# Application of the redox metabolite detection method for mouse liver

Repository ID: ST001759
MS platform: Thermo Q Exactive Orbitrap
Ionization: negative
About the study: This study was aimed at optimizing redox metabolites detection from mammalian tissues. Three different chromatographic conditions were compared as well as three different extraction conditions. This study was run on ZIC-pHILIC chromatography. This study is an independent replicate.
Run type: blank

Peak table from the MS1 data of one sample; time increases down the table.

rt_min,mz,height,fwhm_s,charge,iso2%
16.34,187.061,1.5e4,15,-,-
16.37,140.035,1.8e4,26,-,-
16.37,173.118,1.6e4,15,-,-
16.37,107.934,1.5e4,17,-,-
16.37,221.155,1.3e4,9,-,-
16.37,247.912,1.2e4,6,-,-
16.37,239.202,1.2e4,12,-,-
16.37,144.067,1.1e4,9,-,-
16.39,207.139,2.4e4,50,-,-
16.39,112.999,1.8e4,11,-,-
16.39,130.051,1.5e4,26,-,-
16.39,355.188,1.5e4,10,-,-
16.39,392.835,1.4e4,8,-,-
16.39,120.046,1.2e4,12,-,-
16.39,331.000,1.2e4,19,-,-
16.42,143.035,2.2e4,17,-,-
16.42,125.061,1.7e4,23,-,-
16.42,428.826,1.5e4,8,-,-
16.42,299.888,1.5e4,6,-,-
16.42,163.040,1.4e4,8,-,-
16.42,170.082,1.3e4,14,-,-
16.42,266.902,1.3e4,6,-,-
16.42,153.056,1.3e4,11,-,-
16.42,166.066,1.3e4,12,-,-
16.42,322.863,1.2e4,12,-,-
16.44,223.134,2.1e4,5,-,-
16.44,119.050,1.7e4,21,-,-
16.44,133.066,1.7e4,23,-,-
16.44,186.115,1.6e4,8,-,-
16.44,410.825,1.4e4,7,-,-
16.44,225.186,1.3e4,12,-,-
16.44,388.835,1.2e4,8,-,-
16.47,208.954,1.7e4,24,-,-
16.47,166.015,1.7e4,6,-,-
16.47,168.013,1.7e4,35,-,-
16.47,197.155,1.4e4,20,-,-
16.47,139.077,1.2e4,14,-,-
16.47,256.916,1.2e4,14,-,-
16.47,274.925,1.1e4,6,-,-
16.49,125.097,2.3e4,38,-,-
16.49,183.968,1.9e4,23,-,-
16.49,163.113,1.7e4,6,-,-
16.49,116.072,1.5e4,23,-,-
16.49,197.958,1.5e4,20,-,-
16.49,239.202,1.4e4,5,-,-
16.52,213.143,2.1e4,20,-,-
16.52,233.924,1.7e4,3,-,-
16.52,142.051,1.6e4,11,-,-
16.52,238.128,1.4e4,6,-,-
16.52,212.075,1.3e4,12,-,-
16.52,416.854,1.3e4,18,-,-
16.54,460.844,1.2e4,8,-,-
16.54,368.871,1.1e4,13,-,-
16.54,139.052,1.1e4,6,-,-
16.57,83.014,1.6e4,18,-,-
16.57,482.825,1.6e4,6,-,-
16.57,168.949,1.5e4,12,-,-
16.57,355.878,1.4e4,11,-,-
16.57,214.934,1.3e4,6,-,-
16.57,167.071,1.3e4,12,-,-
16.57,299.888,1.1e4,6,-,-
16.59,74.025,1.5e4,9,-,-
16.59,370.844,1.2e4,6,-,-
16.59,254.926,1.2e4,8,-,-
16.59,96.988,1.2e4,9,-,-
16.59,164.036,1.1e4,9,-,-
16.62,123.009,1.6e4,21,-,-
16.62,247.170,1.2e4,12,-,-
16.64,255.901,1.5e4,11,-,-
16.64,166.066,1.3e4,6,-,-
16.67,112.999,2.1e4,21,-,-
16.67,133.066,1.7e4,17,-,-
16.67,247.912,1.4e4,6,-,-
16.67,141.019,1.4e4,8,-,-
16.67,322.862,1.3e4,3,-,-
16.67,253.145,1.1e4,33,-,-
16.69,187.061,2.3e4,26,-,-
16.69,352.894,1.9e4,5,-,-
16.69,316.883,1.2e4,9,-,-
16.69,166.051,1.2e4,18,-,-
16.72,172.917,1.8e4,18,-,-
16.72,450.816,1.7e4,9,-,-
16.72,108.046,1.6e4,20,-,-
16.72,212.075,1.5e4,11,-,-
16.72,225.186,1.3e4,15,-,-
16.72,302.897,1.2e4,6,-,-
16.72,464.992,1.2e4,23,-,-
16.72,242.221,1.2e4,10,-,-
16.72,150.938,1.1e4,8,-,-
16.74,94.030,1.8e4,29,-,-
16.74,482.825,1.6e4,5,-,-
16.74,155.947,1.6e4,21,-,-
16.74,408.900,1.5e4,5,-,-
16.74,126.020,1.4e4,23,-,-
16.74,360.889,1.3e4,9,-,-
16.74,310.902,1.2e4,5,-,-
16.77,149.061,1.9e4,18,-,-
16.77,140.036,1.7e4,32,-,-
16.77,105.056,1.7e4,26,-,-
16.77,331.000,1.5e4,11,-,-
16.77,206.163,1.4e4,6,-,-
16.77,292.192,1.4e4,6,-,-
16.77,139.077,1.4e4,17,-,-
16.77,109.030,1.3e4,8,-,-
16.77,127.015,1.2e4,8,-,-
16.79,145.087,2.1e4,38,-,-
16.79,260.929,1.7e4,8,-,-
16.79,223.077,1.6e4,36,-,-
16.79,225.150,1.6e4,12,-,-
16.79,166.044,1.2e4,38,-,-
16.79,368.870,1.1e4,3,-,-
16.82,382.866,1.3e4,8,-,-
16.82,107.934,1.3e4,6,-,-
16.82,257.925,1.3e4,3,-,-
16.84,235.954,2.3e4,9,-,-
16.84,125.025,2.2e4,12,-,-
16.84,292.916,1.3e4,6,-,-
16.84,352.870,1.2e4,6,-,-
16.84,130.096,1.2e4,6,-,-
16.86,316.883,1.2e4,9,-,-
16.87,410.837,2.2e4,18,-,-
16.87,168.949,1.5e4,8,-,-
16.87,292.891,1.5e4,27,-,-
16.89,330.922,2.2e4,32,-,-
16.89,113.036,1.9e4,26,-,-
16.89,299.888,1.4e4,23,-,-
16.89,239.202,1.4e4,6,-,-
16.89,119.050,1.4e4,9,-,-
16.89,482.825,1.2e4,6,-,-
16.89,315.058,1.1e4,12,-,-
16.92,143.035,1.6e4,21,-,-
16.92,254.221,1.6e4,9,-,-
16.92,286.923,1.5e4,6,-,-
16.92,280.207,1.4e4,11,-,-
16.94,123.009,1.8e4,26,-,-
16.94,164.940,1.7e4,12,-,-
16.94,197.958,1.7e4,15,-,-
16.94,163.077,1.5e4,23,-,-
16.94,236.174,1.5e4,17,-,-
16.94,166.066,1.3e4,6,-,-
16.94,120.046,1.2e4,6,-,-
16.97,125.097,2.2e4,11,-,-
16.97,154.972,2.2e4,12,-,-
16.97,166.023,2.0e4,15,-,-
16.97,162.093,1.7e4,27,-,-
16.97,139.015,1.6e4,6,-,-
16.97,123.045,1.6e4,39,-,-
16.97,139.040,1.5e4,11,-,-
16.97,228.927,1.2e4,6,-,-
16.97,268.925,1.2e4,16,-,-
16.99,213.143,2.3e4,71,-,-
16.99,125.025,2.1e4,14,-,-
16.99,141.056,1.9e4,11,-,-
16.99,235.905,1.6e4,12,-,-
16.99,151.052,1.3e4,8,-,-
16.99,160.062,1.2e4,11,-,-
16.99,254.926,1.2e4,14,-,-
17.02,86.025,1.9e4,121,-,-
17.02,300.917,1.5e4,5,-,-
17.02,305.213,1.1e4,3,-,-
17.04,97.030,1.7e4,17,-,-
17.04,348.862,1.5e4,11,-,-
17.04,83.014,1.4e4,20,-,-
17.04,212.075,1.4e4,15,-,-
17.07,276.932,1.8e4,5,-,-
17.07,322.863,1.7e4,5,-,-
17.07,166.015,1.5e4,12,-,-
17.07,330.860,1.2e4,5,-,-
17.09,139.015,2.0e4,18,-,-
17.09,266.929,1.7e4,8,-,-
17.09,182.956,1.4e4,18,-,-
17.09,125.036,1.2e4,8,-,-
17.09,368.871,1.2e4,9,-,-
17.09,141.019,1.1e4,9,-,-
17.11,382.866,1.3e4,17,-,-
17.12,436.827,2.1e4,3,-,-
17.12,138.942,1.8e4,44,-,-
17.12,155.947,1.4e4,14,-,-
17.14,251.165,1.5e4,6,-,-
17.14,142.051,1.5e4,32,-,-
17.14,96.960,1.4e4,6,-,-
17.14,392.835,1.3e4,6,-,-
17.17,221.182,2.4e4,9,-,-
17.17,143.035,2.3e4,14,-,-
17.17,130.051,1.9e4,35,-,-
17.17,172.917,1.6e4,21,-,-
17.17,233.191,1.6e4,8,-,-
17.17,166.051,1.3e4,12,-,-
17.17,315.058,1.2e4,6,-,-
17.17,120.046,1.2e4,8,-,-
17.20,158.976,1.6e4,20,-,-
17.20,163.113,1.5e4,20,-,-
17.20,274.925,1.3e4,8,-,-
17.20,225.186,1.2e4,21,-,-
17.22,309.174,2.1e4,6,-,-
17.22,267.233,2.1e4,6,-,-
17.22,149.061,1.8e4,15,-,-
17.22,360.889,1.7e4,6,-,-
17.22,242.221,1.7e4,12,-,-
17.22,322.862,1.6e4,5,-,-
